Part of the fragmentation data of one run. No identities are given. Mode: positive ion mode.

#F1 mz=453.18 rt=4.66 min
113.0598[999],
115.0391[750],
255.1028[360],
283.1332[458],
297.1125[422],
311.1273[348],
315.1233[344],
329.1386[377],
343.1516[352],
357.1344[421],
371.1522[590],
389.1163[376],
389.1677[381],
399.1451[360],
417.1562[570],
435.1742[558],
447.3458[485],
453.1822[993]

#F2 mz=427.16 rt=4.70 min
215.1075[628],
241.1225[558],
243.1026[568],
257.1180[564],
261.1121[519],
271.0974[521],
285.1116[730],
299.1279[674],
303.1227[768],
317.1388[623],
331.1175[828],
345.1339[831],
349.1292[700],
363.1475[782],
373.1264[666],
391.1362[761],
409.1474[770],
427.1562[999]

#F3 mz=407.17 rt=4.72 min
269.1176[237],
283.1329[202],
297.1123[206],
297.1487[230],
301.1083[196],
315.1244[211],
325.1444[227],
329.1059[280],
343.1169[256],
343.1574[333],
346.8540[242],
361.1266[269],
371.1563[263],
375.1568[210],
388.8658[247],
389.1280[499],
389.1734[363],
407.1761[999]

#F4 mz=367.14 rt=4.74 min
173.0960[269],
201.0910[243],
215.1070[394],
229.1221[317],
243.1012[326],
257.1172[370],
259.1329[241],
261.1124[266],
275.1277[353],
285.1121[349],
289.1084[279],
303.1230[582],
303.1587[243],
321.1340[408],
331.1172[371],
331.1550[296],
349.1276[548],
367.1394[999]

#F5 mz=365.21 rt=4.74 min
241.1222[46],
255.1373[44],
259.1314[41],
273.1157[39],
283.1328[46],
301.1094[46],
301.1437[81],
304.1901[57],
305.1462[54],
319.1183[50],
319.1557[45],
321.1807[55],
329.1391[66],
333.1434[45],
347.1157[69],
347.1524[79],
348.1817[50],
365.2079[999]

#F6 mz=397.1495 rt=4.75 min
187.1119[332],
189.0910[321],
227.1073[424],
229.1224[342],
231.1017[327],
241.1227[317],
245.1170[399],
273.1124[537],
287.1277[478],
301.1068[358],
315.1219[472],
319.1185[423],
333.1337[585],
351.1448[429],
361.1283[440],
365.1312[531],
379.1385[543],
397.1457[999]

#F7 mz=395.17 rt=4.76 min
182.1182[388],
183.1193[465],
243.1013[436],
257.1168[349],
271.1320[341],
285.1122[402],
285.1485[347],
303.1234[391],
313.1434[529],
317.1398[354],
331.1183[580],
331.1548[551],
341.1389[346],
349.1292[460],
359.1505[606],
377.1246[452],
377.1664[678],
395.1730[999]

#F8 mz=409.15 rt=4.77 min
229.1228[176],
239.1074[174],
241.1228[178],
257.1173[202],
285.1120[245],
299.1279[237],
303.1227[201],
313.1068[169],
317.1400[183],
327.1229[258],
331.1191[188],
345.1343[338],
349.1327[181],
363.1440[249],
373.1262[280],
377.1260[220],
391.1359[393],
409.1502[999]

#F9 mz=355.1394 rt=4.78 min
161.0962[225],
189.0910[282],
203.1066[280],
213.0916[225],
217.0856[260],
217.1221[263],
231.1017[373],
245.1175[366],
259.0965[325],
263.1278[237],
273.1120[339],
277.1074[296],
291.1227[419],
309.1332[243],
319.1174[314],
319.1539[220],
337.1282[416],
355.1347[999]

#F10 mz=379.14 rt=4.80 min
185.0965[172],
199.1118[200],
227.1071[206],
241.1222[209],
255.1012[197],
255.1380[186],
269.1176[208],
273.1130[219],
287.1286[231],
297.1484[183],
315.1229[328],
315.1599[230],
333.1334[217],
343.1181[225],
343.1564[252],
361.1302[382],
361.1697[324],
379.1389[999]

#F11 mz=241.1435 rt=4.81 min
93.0701[240],
97.0649[540],
99.0442[369],
107.0857[334],
109.1013[651],
135.0805[436],
137.0961[270],
139.0755[315],
163.0755[418],
163.1119[581],
167.0705[999],
181.0861[587],
185.0814[256],
195.1016[432],
205.1224[309],
223.0972[251],
223.1328[423],
241.1434[628]

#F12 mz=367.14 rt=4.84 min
173.0961[230],
201.0910[217],
215.1071[324],
229.1226[302],
243.1020[303],
257.1176[357],
261.1123[236],
275.1282[265],
285.1121[229],
289.1075[239],
303.1227[437],
303.1587[228],
321.1340[326],
331.1174[353],
331.1542[284],
335.1189[254],
349.1295[554],
367.1388[999]

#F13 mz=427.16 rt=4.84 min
215.1077[585],
229.0862[587],
243.1012[642],
257.1174[622],
285.1122[723],
299.1276[524],
303.1229[688],
313.1067[571],
317.1392[664],
331.1176[624],
345.1339[760],
349.1299[781],
363.1446[999],
373.1251[514],
391.1378[859],
395.1345[511],
409.1505[835],
427.1558[960]

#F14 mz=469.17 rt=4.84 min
109.0649[764],
135.0807[649],
189.0911[615],
199.1118[642],
201.0909[695],
215.1072[658],
299.1280[704],
327.1227[974],
341.1403[658],
355.1190[607],
373.1291[769],
387.1432[722],
391.1398[817],
405.1586[824],
423.1656[656],
433.1455[812],
447.3479[795],
451.1664[999]

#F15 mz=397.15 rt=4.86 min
227.1075[362],
229.1227[322],
231.1017[388],
245.1169[350],
259.0967[321],
269.1174[324],
273.1122[511],
287.1278[518],
301.1070[329],
305.1388[330],
315.1227[556],
315.1588[338],
319.1183[417],
333.1334[649],
351.1455[371],
361.1270[420],
379.1412[657],
397.1490[999]

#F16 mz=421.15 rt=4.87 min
241.1227[114],
255.1018[122],
255.1382[110],
269.1169[134],
297.1113[129],
297.1476[111],
311.1273[124],
329.1418[112],
343.1186[99],
357.1322[152],
357.1721[152],
361.1288[105],
375.1439[135],
385.1209[112],
385.1714[132],
403.1320[209],
403.1878[205],
421.1491[999]

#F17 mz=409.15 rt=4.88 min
229.1223[188],
241.1227[211],
243.1020[195],
257.1174[260],
267.1021[189],
285.1123[210],
299.1279[271],
317.1393[220],
327.1283[221],
327.1541[210],
331.1190[234],
345.1344[362],
363.1437[271],
373.1264[271],
373.1667[183],
377.1222[180],
391.1374[502],
409.1490[999]

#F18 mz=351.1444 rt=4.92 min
157.1013[244],
171.1169[221],
185.0963[223],
199.1118[234],
227.1068[290],
231.1014[218],
241.1226[271],
245.1168[241],
259.1334[300],
269.1184[238],
273.1132[227],
287.1280[441],
305.1387[357],
315.1222[294],
319.1276[252],
333.1342[532],
333.1720[231],
351.1453[999]

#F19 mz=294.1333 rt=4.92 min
83.0494[33],
138.0914[113],
139.0394[63],
150.0915[482],
188.1053[32],
202.1226[74],
216.1030[29],
220.0967[46],
230.1174[118],
234.1121[54],
248.1275[105],
258.1126[495],
262.1076[53],
276.0914[30],
276.1229[854],
276.1579[46],
276.2305[35],
294.1335[999]

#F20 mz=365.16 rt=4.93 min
157.1014[211],
171.1170[221],
199.1117[243],
215.1066[218],
227.1073[230],
241.1224[286],
255.1387[238],
273.1145[207],
273.1491[220],
283.1326[215],
301.1433[424],
319.1181[238],
319.1551[336],
329.1387[357],
333.1425[207],
347.1137[288],
347.1515[481],
365.1628[999]

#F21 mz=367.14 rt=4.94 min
173.0967[235],
215.1070[286],
229.1223[278],
243.1015[315],
243.1379[252],
257.1172[317],
275.1282[253],
285.1119[239],
285.1481[230],
289.1077[268],
303.1228[488],
303.1585[324],
321.1334[320],
331.1171[292],
331.1546[280],
349.1294[523],
349.1671[289],
367.1381[999]

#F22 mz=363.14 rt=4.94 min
183.1174[473],
201.0909[456],
211.1119[572],
219.1142[820],
229.1220[431],
253.1235[599],
257.1161[572],
271.1331[710],
285.1128[488],
299.1281[991],
299.1637[524],
303.1256[497],
317.1398[973],
327.1273[485],
327.1547[440],
331.1243[459],
345.1357[999],
345.1752[511]

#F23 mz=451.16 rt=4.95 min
135.0805[129],
211.1127[140],
215.1069[126],
239.1068[151],
267.1024[128],
281.1176[145],
299.1280[133],
341.1389[185],
355.1170[147],
369.1304[155],
369.1714[133],
373.1301[126],
387.1417[250],
405.1583[132],
415.1311[155],
433.1440[340],
447.3477[143],
451.1554[999]

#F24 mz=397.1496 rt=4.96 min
173.0965[304],
201.0916[274],
203.1065[294],
227.1075[316],
229.1228[296],
245.1174[344],
273.1121[494],
287.1276[420],
301.1068[450],
315.1227[395],
315.1590[312],
319.1181[429],
333.1335[525],
351.1435[433],
361.1266[419],
379.1395[461],
379.1797[387],
397.1477[999]

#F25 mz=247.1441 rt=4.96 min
148.1123[32],
159.1170[35],
174.0916[140],
174.1279[119],
176.1073[47],
184.1121[36],
188.1071[29],
200.0940[33],
201.0770[25],
202.0851[23],
202.1228[999],
204.1386[24],
212.1072[86],
215.1183[43],
218.1053[30],
229.1356[34],
230.1178[303],
247.1446[636]

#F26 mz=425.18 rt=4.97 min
213.0918[605],
215.1075[617],
227.1075[668],
255.1017[664],
273.1123[625],
283.1323[710],
301.1071[679],
301.1431[633],
315.1231[664],
329.1392[709],
333.1340[768],
343.1552[702],
347.1107[660],
361.1260[823],
361.1684[678],
389.1145[611],
389.1627[728],
407.1259[999]

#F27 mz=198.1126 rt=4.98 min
124.0758[999],
138.0914[189],
152.1070[25],
166.0864[126],
198.1125[427]

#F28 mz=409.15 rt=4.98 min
207.9758[346],
241.1224[200],
243.1013[182],
257.1168[210],
271.1326[204],
285.1125[244],
299.1278[274],
303.1237[188],
317.1390[206],
327.1224[267],
327.1597[186],
331.1193[195],
345.1346[328],
363.1419[243],
373.1257[280],
377.1262[202],
391.1358[357],
409.1491[999]

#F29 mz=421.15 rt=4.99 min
211.1125[111],
227.1072[118],
241.1222[116],
255.1382[104],
283.1331[120],
311.1277[116],
329.1391[105],
339.1249[101],
339.1589[114],
343.1186[107],
357.1332[157],
357.1739[128],
375.1407[134],
385.1710[123],
389.1267[135],
403.1339[211],
403.1891[153],
421.1489[999]

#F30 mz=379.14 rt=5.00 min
157.1014[175],
227.1070[214],
241.1226[210],
255.1014[177],
255.1383[181],
269.1175[222],
273.1125[228],
287.1281[221],
297.1479[182],
301.1080[175],
315.1227[252],
315.1593[294],
333.1344[257],
343.1181[190],
343.1554[233],
361.1292[358],
361.1681[354],
379.1380[999]

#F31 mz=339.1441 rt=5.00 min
161.0965[249],
173.0965[323],
187.1121[333],
201.0913[345],
215.1068[417],
219.1012[249],
229.1226[374],
233.1171[374],
243.1016[260],
247.1321[317],
257.1174[327],
261.1126[383],
275.1280[648],
293.1386[531],
303.1228[474],
303.1588[253],
321.1338[624],
339.1437[999]

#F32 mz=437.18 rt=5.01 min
109.0649[650],
183.1168[483],
253.1232[538],
267.1009[510],
271.1321[513],
299.1273[673],
313.1078[522],
313.1440[735],
327.1239[619],
341.1394[695],
345.1322[481],
355.1562[827],
373.1238[738],
373.1698[756],
391.1825[552],
401.1636[999],
419.1330[744],
419.1810[973]

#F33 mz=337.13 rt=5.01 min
157.1014[224],
173.0959[224],
187.1121[224],
203.1067[227],
213.1276[227],
217.1213[218],
227.1071[235],
231.1010[278],
245.0919[524],
245.1176[275],
259.1315[237],
273.1145[318],
273.1491[280],
291.1251[440],
301.1433[330],
319.1207[470],
319.1558[410],
337.1296[999]

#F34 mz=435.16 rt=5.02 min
95.0492[366],
107.0858[357],
197.0970[403],
230.1372[370],
283.1332[390],
311.1284[412],
325.1443[474],
339.1234[385],
343.1549[508],
346.1859[458],
353.1391[411],
357.1344[473],
371.1510[686],
389.1622[678],
399.1394[479],
399.1914[416],
403.1463[500],
417.1559[999]

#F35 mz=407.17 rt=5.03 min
183.1167[242],
227.1076[209],
255.1378[218],
269.1187[223],
283.1335[310],
297.1128[208],
297.1485[223],
311.1280[223],
315.1276[224],
325.1443[267],
329.1400[276],
343.1182[239],
343.1556[389],
361.1681[259],
371.1505[355],
389.1229[239],
389.1639[564],
407.1729[999]

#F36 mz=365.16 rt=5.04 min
157.1013[228],
171.1171[262],
199.1122[217],
227.1073[209],
241.1228[286],
255.1384[258],
259.1327[214],
273.1135[212],
273.1488[248],
283.1328[251],
287.1288[297],
301.1436[510],
319.1552[342],
329.1389[326],
333.1446[217],
347.1137[212],
347.1512[467],
365.1629[999]

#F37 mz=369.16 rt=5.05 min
150.0551[655],
173.0959[471],
189.0908[502],
203.1065[573],
217.0865[542],
217.1227[640],
227.1077[622],
231.1018[710],
231.1383[526],
245.1171[898],
259.1329[843],
273.1123[704],
287.1277[817],
291.1229[666],
305.1385[999],
323.1494[595],
333.1329[947],
351.1446[988]

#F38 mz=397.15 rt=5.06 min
213.0914[334],
227.1072[423],
231.1017[380],
245.1171[329],
255.1015[399],
273.1122[533],
287.1279[402],
291.1228[355],
301.1073[463],
305.1386[384],
315.1222[427],
315.1588[334],
319.1186[477],
333.1335[692],
351.1448[428],
361.1261[457],
379.1369[808],
397.1483[999]

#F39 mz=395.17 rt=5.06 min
225.1278[345],
227.1074[366],
229.1223[365],
257.1167[345],
271.0992[359],
271.1310[434],
285.1125[378],
285.1490[406],
299.1278[355],
313.1433[616],
317.1025[349],
317.1398[401],
331.1189[466],
331.1546[628],
359.1502[667],
377.1234[399],
377.1648[653],
395.1731[999]

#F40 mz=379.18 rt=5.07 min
157.1014[330],
171.1167[299],
227.1069[377],
241.1230[447],
255.1015[370],
269.1171[326],
273.1122[362],
287.1279[467],
297.1485[334],
315.1227[608],
315.1588[419],
333.1333[459],
343.1180[334],
343.1552[474],
347.1194[360],
361.1295[611],
361.1677[581],
379.1804[999]

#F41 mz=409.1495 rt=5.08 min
196.1336[403],
197.1365[379],
215.1077[192],
241.1228[159],
257.1169[157],
285.1102[191],
299.1252[201],
313.1044[163],
317.1370[175],
327.1210[187],
331.1157[168],
345.1321[240],
363.1416[182],
373.1232[190],
377.1254[157],
391.1338[271],
391.1766[160],
409.1451[999]

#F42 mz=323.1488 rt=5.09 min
88.0394[305],
145.1013[348],
171.1172[332],
189.0908[282],
199.1122[344],
203.1063[373],
217.0855[325],
217.1219[439],
231.1011[290],
231.1379[324],
245.1164[363],
259.1323[547],
277.1436[441],
287.1278[382],
291.1336[443],
305.1395[581],
305.1753[322],
323.1508[999]

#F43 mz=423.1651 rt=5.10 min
159.0806[213],
241.1226[191],
253.1233[245],
267.1380[183],
281.1169[203],
285.1124[196],
299.1277[302],
313.1428[222],
317.1389[215],
327.1236[239],
341.1394[317],
345.1349[276],
359.1497[339],
377.1625[190],
387.1443[333],
391.1489[205],
405.1554[398],
423.1647[999]

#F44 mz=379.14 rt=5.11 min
173.0965[182],
213.0917[174],
227.1071[168],
241.1227[189],
255.1022[176],
269.1172[197],
273.1132[191],
287.1282[240],
297.1481[227],
301.1076[179],
315.1230[221],
315.1590[265],
333.1332[241],
343.1176[172],
343.1552[280],
361.1281[332],
361.1670[324],
379.1384[999]

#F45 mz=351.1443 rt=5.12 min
157.1013[195],
173.0962[184],
185.0964[195],
199.1120[229],
203.1070[175],
213.0913[180],
227.1068[197],
241.1224[231],
245.1169[272],
259.1333[244],
273.1126[230],
287.1281[346],
305.1384[302],
315.1229[239],
319.1252[190],
333.1340[416],
333.1720[207],
351.1448[999]

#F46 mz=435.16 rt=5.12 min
95.0493[377],
109.0649[382],
173.0959[388],
227.1073[356],
269.1176[475],
279.1373[421],
283.1328[462],
297.1120[429],
325.1439[524],
329.1395[415],
343.1557[490],
353.1393[383],
371.1484[614],
375.1476[342],
389.1603[552],
399.1408[451],
403.1411[472],
417.1548[999]

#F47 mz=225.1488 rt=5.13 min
81.0701[41],
85.0286[999],
99.0442[120],
107.0856[95],
109.0649[51],
121.1013[87],
123.0807[69],
123.1169[590],
125.0962[63],
139.1119[47],
149.0963[57],
151.0755[104],
155.1068[34],
165.1277[30],
167.1069[98],
183.1381[58],
207.1382[818],
225.1486[220]

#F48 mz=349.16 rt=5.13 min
157.1014[524],
171.1168[538],
183.1167[542],
199.1116[471],
215.1072[605],
229.1216[831],
243.1377[677],
257.1179[508],
257.1531[541],
271.0978[441],
271.1324[581],
285.1485[999],
303.1231[704],
303.1595[878],
313.1431[630],
317.1118[759],
331.1193[815],
331.1558[888]

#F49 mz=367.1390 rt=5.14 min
173.0963[208],
215.1070[283],
229.1223[244],
243.1017[197],
257.1175[226],
261.1127[179],
285.1125[198],
285.1483[226],
289.1084[226],
303.1233[329],
303.1592[243],
321.1339[185],
331.1171[209],
331.1546[253],
335.1201[256],
349.1291[362],
349.1670[247],
367.1383[999]

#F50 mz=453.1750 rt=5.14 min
95.0493[271],
241.1221[306],
257.1172[274],
269.1174[293],
283.1322[273],
297.1116[280],
311.1275[379],
329.1393[290],
339.1230[280],
343.1548[292],
357.1327[321],
371.1497[503],
375.1446[306],
389.1638[397],
417.1541[457],
435.1674[472],
447.3469[369],
453.1783[999]

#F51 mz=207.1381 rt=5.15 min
81.0702[28],
85.0286[999],
105.0701[36],
119.0857[44],
123.1170[417],
133.1013[33],
147.0806[50],
147.1170[27],
151.0756[47],
161.0963[46],
161.1327[21],
189.0908[25],
189.1276[211],
207.1381[382]

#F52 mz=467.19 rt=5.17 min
95.0493[744],
107.0859[758],
109.0650[644],
173.0965[675],
283.0966[727],
315.1229[723],
325.1075[677],
325.1441[642],
329.1386[812],
343.1198[690],
343.1551[639],
353.1389[706],
385.1685[919],
403.1321[751],
421.1480[741],
431.1740[695],
447.3472[999],
449.1424[636]

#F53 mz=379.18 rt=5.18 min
199.1117[313],
227.1076[378],
241.1217[366],
255.1011[347],
255.1390[333],
269.1176[330],
273.1127[330],
287.1285[396],
297.1480[312],
301.1078[313],
315.1234[457],
315.1591[542],
333.1341[475],
343.1180[317],
343.1554[396],
361.1294[640],
361.1682[498],
379.1786[999]

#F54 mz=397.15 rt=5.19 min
213.0921[305],
227.1075[328],
229.1230[316],
231.1018[307],
245.1164[298],
255.1022[310],
273.1121[417],
287.1277[420],
301.1072[372],
305.1379[300],
315.1223[321],
315.1591[287],
319.1183[357],
333.1333[448],
351.1438[318],
361.1257[380],
379.1363[494],
397.1452[999]

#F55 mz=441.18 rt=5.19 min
109.0649[233],
173.0963[182],
229.1224[198],
257.1180[188],
285.1124[217],
299.1277[290],
317.1389[196],
327.1226[211],
331.1546[178],
341.1383[183],
345.1341[318],
359.1502[257],
363.1449[223],
377.1631[296],
387.1412[178],
405.1566[224],
423.1690[205],
441.1746[999]

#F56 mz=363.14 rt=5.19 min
157.1016[150],
211.1118[146],
225.1277[153],
229.1225[172],
239.1069[175],
243.1382[153],
253.1226[144],
257.1165[178],
271.1333[216],
285.1132[170],
299.1280[310],
299.1641[187],
303.1258[174],
317.1389[265],
327.1599[194],
345.1354[336],
345.1723[185],
363.1445[999]

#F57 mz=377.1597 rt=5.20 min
157.1016[474],
171.1171[525],
227.1068[577],
241.1225[657],
255.1382[568],
269.1176[650],
269.1534[512],
273.1122[717],
287.1281[654],
297.1483[615],
301.1092[471],
315.1228[776],
315.1592[999],
333.1333[736],
343.1551[666],
347.1187[537],
361.1286[931],
361.1672[852]

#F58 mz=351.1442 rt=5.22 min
150.0776[237],
157.1017[202],
171.1173[192],
173.0965[173],
199.1122[203],
227.1070[217],
231.1021[182],
241.1225[195],
245.1166[190],
259.1329[217],
273.1129[205],
287.1279[384],
305.1382[299],
315.1227[218],
315.1591[179],
333.1347[398],
333.1709[193],
351.1442[999]

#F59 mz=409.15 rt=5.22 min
175.0080[424],
201.0910[225],
257.1167[213],
271.1312[203],
285.1104[225],
285.1421[200],
299.1261[236],
303.1211[219],
327.1211[269],
327.1577[257],
331.1166[291],
345.1325[349],
345.1688[263],
363.1435[297],
373.1236[270],
373.1709[204],
391.1335[431],
409.1454[999]

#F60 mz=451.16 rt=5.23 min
95.0489[102],
257.1161[100],
313.1420[105],
327.1271[118],
327.1552[113],
341.1404[109],
341.1752[112],
355.1163[114],
369.1322[130],
373.1242[134],
387.1411[128],
405.1538[103],
415.1824[168],
419.1310[132],
433.1402[182],
433.1912[116],
447.3451[103],
451.1555[999]

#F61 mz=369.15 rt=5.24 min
171.1175[440],
173.0962[528],
189.0910[443],
203.1067[539],
217.1225[537],
231.1021[566],
245.1172[834],
259.1328[572],
273.1123[733],
287.1276[856],
291.1230[642],
305.1384[916],
309.1335[430],
319.1174[483],
323.1500[493],
333.1331[826],
351.1443[849],
369.1523[999]

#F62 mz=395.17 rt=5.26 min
157.1015[335],
173.0964[306],
215.1075[362],
229.1225[387],
243.1014[371],
253.1228[312],
257.1166[333],
271.1330[518],
285.1486[372],
289.1439[319],
299.1282[337],
313.1432[465],
317.1392[389],
331.1545[657],
359.1506[581],
377.1227[325],
377.1619[590],
395.1714[999]

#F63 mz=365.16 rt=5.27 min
157.1013[274],
171.1169[260],
185.0963[268],
187.1121[261],
213.1277[257],
227.1074[289],
241.1228[324],
255.1379[335],
259.1334[252],
273.1480[259],
283.1325[345],
287.1281[317],
301.1434[583],
319.1552[413],
329.1391[441],
333.1422[232],
347.1512[651],
365.1610[999]

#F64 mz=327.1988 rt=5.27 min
95.0856[174],
97.0108[259],
107.0856[173],
111.0265[319],
113.0421[156],
119.0858[168],
131.0857[172],
141.0370[522],
145.1014[234],
171.0477[182],
173.0634[239],
201.1641[158],
235.1523[179],
241.1261[191],
249.1679[168],
277.1626[230],
309.1884[381],
327.1998[999]

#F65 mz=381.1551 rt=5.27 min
173.0961[249],
215.1071[285],
229.1223[305],
243.1019[259],
243.1387[230],
257.1173[394],
271.1329[365],
275.1284[266],
285.1123[272],
299.1279[333],
303.1242[334],
317.1391[444],
335.1488[364],
345.1338[375],
345.1711[281],
349.1373[306],
363.1446[551],
381.1547[999]

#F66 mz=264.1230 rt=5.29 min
81.0703[37],
160.0763[38],
177.0911[71],
186.0913[92],
190.0860[44],
190.1167[71],
204.1021[641],
206.1184[66],
218.1172[82],
219.1016[105],
220.1337[24],
232.0588[24],
232.0963[72],
232.1344[54],
236.1292[35],
246.1131[138],
246.1510[59],
264.1235[999]

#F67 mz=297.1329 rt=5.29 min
83.0494[153],
107.0857[147],
125.0599[151],
137.0599[228],
145.1010[138],
159.0807[145],
173.0963[227],
177.0912[207],
187.1118[194],
191.1067[335],
205.1227[465],
215.1068[257],
219.1015[241],
233.1175[999],
251.1278[710],
261.1131[191],
279.1220[435],
297.1346[497]

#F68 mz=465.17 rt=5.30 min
95.0493[494],
105.0699[536],
119.0857[500],
173.0960[549],
197.0965[500],
227.1064[485],
267.1376[537],
295.1321[639],
325.1444[503],
341.1397[577],
355.1539[577],
369.1332[661],
383.1871[508],
415.1424[521],
429.1523[491],
433.1570[611],
447.1612[999],
447.3465[550]

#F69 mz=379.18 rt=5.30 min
213.0917[335],
227.1072[382],
241.1227[357],
255.1387[316],
269.1178[314],
273.1125[353],
287.1282[439],
297.1486[344],
301.1075[304],
301.1443[354],
315.1228[425],
315.1591[600],
333.1339[372],
333.1708[308],
343.1551[457],
361.1289[574],
361.1671[596],
379.1778[999]

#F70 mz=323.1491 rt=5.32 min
157.1013[280],
171.1173[338],
173.0967[279],
189.0910[262],
199.1123[257],
203.1065[348],
217.1223[436],
231.1009[255],
231.1374[310],
245.1161[358],
259.1330[520],
263.1245[255],
277.1438[389],
287.1279[372],
291.1317[280],
305.1020[272],
305.1387[647],
323.1506[999]

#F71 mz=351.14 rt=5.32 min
157.1014[209],
164.0708[235],
199.1123[246],
217.1224[199],
227.1073[210],
231.1008[207],
241.1229[237],
245.1172[259],
259.1330[279],
273.1127[237],
287.1282[478],
291.1239[207],
305.1382[398],
315.1219[206],
315.1593[233],
333.1338[431],
333.1708[251],
351.1439[999]

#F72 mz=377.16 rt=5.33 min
157.1017[137],
211.1122[148],
225.1282[157],
239.1070[143],
239.1428[135],
253.1229[173],
267.1385[149],
271.1332[187],
285.1491[197],
295.1327[140],
299.1282[203],
313.1436[305],
317.1412[158],
331.1548[258],
341.1395[208],
345.1417[134],
359.1506[344],
377.1616[999]

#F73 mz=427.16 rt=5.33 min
175.0754[587],
187.1121[590],
201.0916[603],
215.1066[610],
245.1165[571],
271.1327[667],
285.1124[701],
289.1076[591],
303.1224[811],
313.1071[693],
317.1388[770],
331.1179[999],
345.1334[652],
349.1291[828],
363.1442[952],
377.1229[650],
395.1317[797],
409.1463[777]

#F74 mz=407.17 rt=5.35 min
241.1216[207],
255.1366[167],
269.1175[197],
283.1326[274],
297.1481[223],
301.1436[187],
311.1275[185],
315.1249[185],
315.1581[185],
325.1436[257],
329.1396[216],
343.1550[317],
361.1259[170],
361.1675[210],
371.1497[273],
375.1519[206],
389.1624[417],
407.1716[999]

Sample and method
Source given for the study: environmental samples
Acquired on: Q Exactive
Study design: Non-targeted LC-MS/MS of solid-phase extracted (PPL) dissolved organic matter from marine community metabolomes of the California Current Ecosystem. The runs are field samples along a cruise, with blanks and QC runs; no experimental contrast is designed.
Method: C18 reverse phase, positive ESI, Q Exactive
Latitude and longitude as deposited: 34.85 N, 121.48 W
Material: seawater dissolved organic matter
Extract: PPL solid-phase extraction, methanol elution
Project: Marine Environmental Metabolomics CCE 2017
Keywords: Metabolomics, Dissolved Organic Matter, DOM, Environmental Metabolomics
